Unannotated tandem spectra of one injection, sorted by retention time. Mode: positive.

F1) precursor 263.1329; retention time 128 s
strong (>30%): 86.076
medium (5-30%): 129.085 84.062 110.052 157.120 130.070 133.015
weak (<5%): 195.066 196.038 150.043

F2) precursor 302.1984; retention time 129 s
strong (>30%): 86.077
medium (5-30%): 84.061 114.047 110.052 199.171 84.025 189.109 182.046 113.056 240.089

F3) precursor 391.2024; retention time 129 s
strong (>30%): 230.129 309.173 307.158 150.076
medium (5-30%): 189.074 129.086 164.092 216.110 86.041 355.183

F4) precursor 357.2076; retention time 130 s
strong (>30%): 155.069 127.070 268.155
medium (5-30%): 213.082 84.026 136.059 296.118 251.130 303.126 156.062

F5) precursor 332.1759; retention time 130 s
strong (>30%): 102.036 86.076 173.079 84.026 159.077 84.061
medium (5-30%): 120.065 132.064 217.110 136.061

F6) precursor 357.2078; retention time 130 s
strong (>30%): 155.066 86.077 129.084 143.102 127.070 110.055
medium (5-30%): 102.037 173.079 84.061 130.048

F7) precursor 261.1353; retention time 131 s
strong (>30%): 86.077
medium (5-30%): 84.025 84.062 167.071 110.053 195.063 129.087 198.101 133.014 104.040

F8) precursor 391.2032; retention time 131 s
strong (>30%): 230.129 309.171 164.093
medium (5-30%): 86.076 216.112 307.155 150.075 86.040 189.071 212.118

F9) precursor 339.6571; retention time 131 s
strong (>30%): 110.054 155.077 266.115 120.063 147.062 288.101
medium (5-30%): 249.089 305.125 323.139 130.033

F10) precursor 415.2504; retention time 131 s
strong (>30%): 203.092
medium (5-30%): 86.079 227.100 171.063 325.167 249.081 129.086 183.109 147.067 110.054

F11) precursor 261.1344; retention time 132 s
strong (>30%): 86.076 84.024
medium (5-30%): 84.061 129.085 110.056 120.066 130.035 115.071 87.080 102.040

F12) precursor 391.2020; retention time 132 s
strong (>30%): 230.127 309.172 307.157
medium (5-30%): 212.116 355.181 164.093 189.073 86.076 120.064 196.122

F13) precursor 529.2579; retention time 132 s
strong (>30%): 187.095 331.155 155.067 129.087 187.060 244.124 198.111 223.145 86.077 127.070

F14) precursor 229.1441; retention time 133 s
strong (>30%): 116.053 86.077
medium (5-30%): 84.024
weak (<5%): 183.099 155.102 117.056 84.060 182.117 129.087 138.076

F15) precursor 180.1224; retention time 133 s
strong (>30%): 84.061 86.076
medium (5-30%): 97.952 119.031 136.061 131.958 170.951 160.899 136.914 124.018

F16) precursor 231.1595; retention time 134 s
strong (>30%): 86.077 116.053 84.025
medium (5-30%): 84.061 117.055 87.082 132.084 110.056
weak (<5%): 130.051 183.102

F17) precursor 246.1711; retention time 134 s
strong (>30%): 197.081
medium (5-30%): 84.062 130.033 120.066 129.086 110.053 141.048 114.050 142.017 151.073

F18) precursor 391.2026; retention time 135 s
strong (>30%): 230.128
medium (5-30%): 355.180 212.118 307.156 231.131 309.173 129.086 120.063 86.077 164.093

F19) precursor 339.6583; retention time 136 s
strong (>30%): 120.063 177.091 110.053 175.106
medium (5-30%): 129.086 86.042 305.128 323.141 266.116 86.077

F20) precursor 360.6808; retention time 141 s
strong (>30%): 129.086 110.053 116.053 86.077 84.061
medium (5-30%): 176.105 226.107 136.060 84.025 156.062

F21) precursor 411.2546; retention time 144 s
strong (>30%): 213.112
medium (5-30%): 116.054 214.115 171.136 86.077 129.085 110.054 120.064 84.061 244.118

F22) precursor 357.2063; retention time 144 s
strong (>30%): 129.086 226.108 86.077 187.095 84.025
medium (5-30%): 148.046 84.061 115.069 130.033 198.111

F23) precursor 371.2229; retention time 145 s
strong (>30%): 129.086 84.061 86.077
medium (5-30%): 110.053 155.068 143.103 215.127 127.070 240.123 120.063

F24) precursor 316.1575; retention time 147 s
strong (>30%): 272.127
medium (5-30%): 159.099 173.115 86.077 200.138 213.077 255.099 273.129 229.144 227.104

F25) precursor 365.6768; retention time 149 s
strong (>30%): 86.077 167.068 244.157 129.085 120.065 110.054 136.060 84.061 217.122
medium (5-30%): 221.119

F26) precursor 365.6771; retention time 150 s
strong (>30%): 86.077 120.064 244.155 167.067 129.087 136.061
medium (5-30%): 84.061 110.053 226.144 116.054

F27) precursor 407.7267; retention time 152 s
strong (>30%): 323.190 244.120 291.163 147.062 230.128 86.077 216.113 311.189 263.166 212.116

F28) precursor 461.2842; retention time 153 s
strong (>30%): 110.054 223.145
medium (5-30%): 251.141 86.077 178.121 120.064 129.085 136.060 138.049 224.147

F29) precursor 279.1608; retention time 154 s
strong (>30%): 86.077 120.063
medium (5-30%): 87.080
weak (<5%): 121.066 166.072 167.070 191.071

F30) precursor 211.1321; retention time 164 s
strong (>30%): 154.059 138.111 211.132 86.077 98.041 183.135
medium (5-30%): 114.074 155.139 194.106 153.051

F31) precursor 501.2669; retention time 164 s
strong (>30%): 215.128 136.060 229.145 169.120 230.103 155.068
medium (5-30%): 272.151 181.084 127.070 197.117

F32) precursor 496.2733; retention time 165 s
strong (>30%): 266.104 183.136 351.195
medium (5-30%): 183.062 86.076 267.106 352.201 238.105 184.139 211.131

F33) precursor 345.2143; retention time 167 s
strong (>30%): 251.141 110.054 223.144 229.144
medium (5-30%): 116.054 178.120 86.076 224.146 252.144 183.137

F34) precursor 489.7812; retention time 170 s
strong (>30%): 229.144 340.155 326.199 173.115 226.108
medium (5-30%): 453.242 86.076 425.243 341.156 327.204

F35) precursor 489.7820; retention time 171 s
strong (>30%): 229.143 326.199 340.155 226.107 173.115 453.241 86.077
medium (5-30%): 425.250 230.148 327.201

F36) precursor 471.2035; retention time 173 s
strong (>30%): 229.145
medium (5-30%): 171.062 189.075 217.071 86.075 129.048 217.121 120.062 183.137 157.083

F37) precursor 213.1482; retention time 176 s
strong (>30%): 140.127
medium (5-30%): 84.061 114.073 185.151 168.125 100.059 86.076 123.099 213.152 84.938

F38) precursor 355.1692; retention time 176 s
strong (>30%): 297.135 171.135 346.670 86.077 311.134 320.140 283.054 298.136 332.163
medium (5-30%): 231.088

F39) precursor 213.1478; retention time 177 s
strong (>30%): 140.127 168.123 86.077 114.075
medium (5-30%): 84.059 141.130 98.045 84.939 185.155 100.056

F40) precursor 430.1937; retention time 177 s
strong (>30%): 380.658 430.192 381.159
medium (5-30%): 310.154 86.077 316.134 120.065 381.664 296.154 287.148

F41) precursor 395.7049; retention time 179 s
strong (>30%): 120.063 229.143 155.066 86.077 136.060 217.123 233.119
medium (5-30%): 245.119 261.109 318.140

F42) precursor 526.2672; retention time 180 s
strong (>30%): 229.144 425.208
medium (5-30%): 171.137 155.066 217.122 399.200 127.071 383.224 371.156 245.123

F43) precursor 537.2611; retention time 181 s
strong (>30%): 86.078 235.138 495.743 150.077 263.128 136.059 216.118 361.173 129.084 495.240

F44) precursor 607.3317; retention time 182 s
strong (>30%): 230.102 136.061 365.213
medium (5-30%): 337.217 213.077 185.153 183.135 86.076 217.122 245.118

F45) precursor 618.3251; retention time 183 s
strong (>30%): 185.152 136.061 213.149 616.305 86.076 430.712 230.103 512.759
medium (5-30%): 512.244 540.001

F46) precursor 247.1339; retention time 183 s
strong (>30%): 120.064 174.114
medium (5-30%): 100.057 113.018 121.067 103.037 197.114 175.119 98.041 141.052

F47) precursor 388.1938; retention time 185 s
strong (>30%): 171.136 368.664 320.139
medium (5-30%): 297.139 172.136 345.658 370.150 384.656 177.088 369.167

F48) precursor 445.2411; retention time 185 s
strong (>30%): 136.060 229.144 217.122 235.134 286.167
medium (5-30%): 155.067 383.223 245.118 399.197 384.228

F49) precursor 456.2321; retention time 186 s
strong (>30%): 136.060 235.134
medium (5-30%): 137.062 217.118 120.065 383.227 263.130 292.120 405.209 227.088

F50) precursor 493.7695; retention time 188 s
strong (>30%): 116.053 217.124 337.214 365.214 399.191 245.118 155.066
medium (5-30%): 136.061 252.128 263.130

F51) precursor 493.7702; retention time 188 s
strong (>30%): 116.054 136.059 155.068 252.123 399.196
medium (5-30%): 217.123 337.215 365.209 245.117 183.136

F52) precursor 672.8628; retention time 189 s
strong (>30%): 473.273
medium (5-30%): 86.078 197.114 474.276 245.104 244.126 120.064 298.169 263.134 376.211

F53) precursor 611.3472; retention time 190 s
strong (>30%): 245.103 296.189
medium (5-30%): 583.321 197.116 455.261 86.078 246.107 395.263 169.119 342.171

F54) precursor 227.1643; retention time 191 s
strong (>30%): 86.077 154.144 114.075
medium (5-30%): 98.078 182.141 199.169 227.162 84.940 79.034 183.146

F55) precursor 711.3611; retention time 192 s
strong (>30%): 428.209 86.077 120.063 429.216 673.333 331.152
medium (5-30%): 129.086 599.318 136.059 698.388

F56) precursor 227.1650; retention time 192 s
strong (>30%): 86.077 154.144
medium (5-30%): 182.141 113.017 227.167 114.075 87.080 98.076 199.166 181.086

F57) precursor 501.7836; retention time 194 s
strong (>30%): 229.144 185.152 383.221 217.124 286.169 136.059 213.145 261.115 230.142 399.201

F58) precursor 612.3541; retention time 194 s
strong (>30%): 245.104 344.172 583.319 199.129 171.134 199.095 584.332 86.075 129.084 229.103

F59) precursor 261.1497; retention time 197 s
strong (>30%): 120.064
medium (5-30%): 86.077 188.133 121.067 105.052 103.037 114.073 91.033 113.019 107.027

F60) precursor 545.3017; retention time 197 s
strong (>30%): 201.111 229.144 173.116 116.056 383.220 86.077 155.069 300.185 286.171 120.063

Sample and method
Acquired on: maXis
Run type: medium control
Time: 72 h anaerobic incubation
Medium: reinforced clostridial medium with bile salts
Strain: Peptostreptococcaceae sp. AS15
Method: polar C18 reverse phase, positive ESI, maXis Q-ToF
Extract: methanol
Project: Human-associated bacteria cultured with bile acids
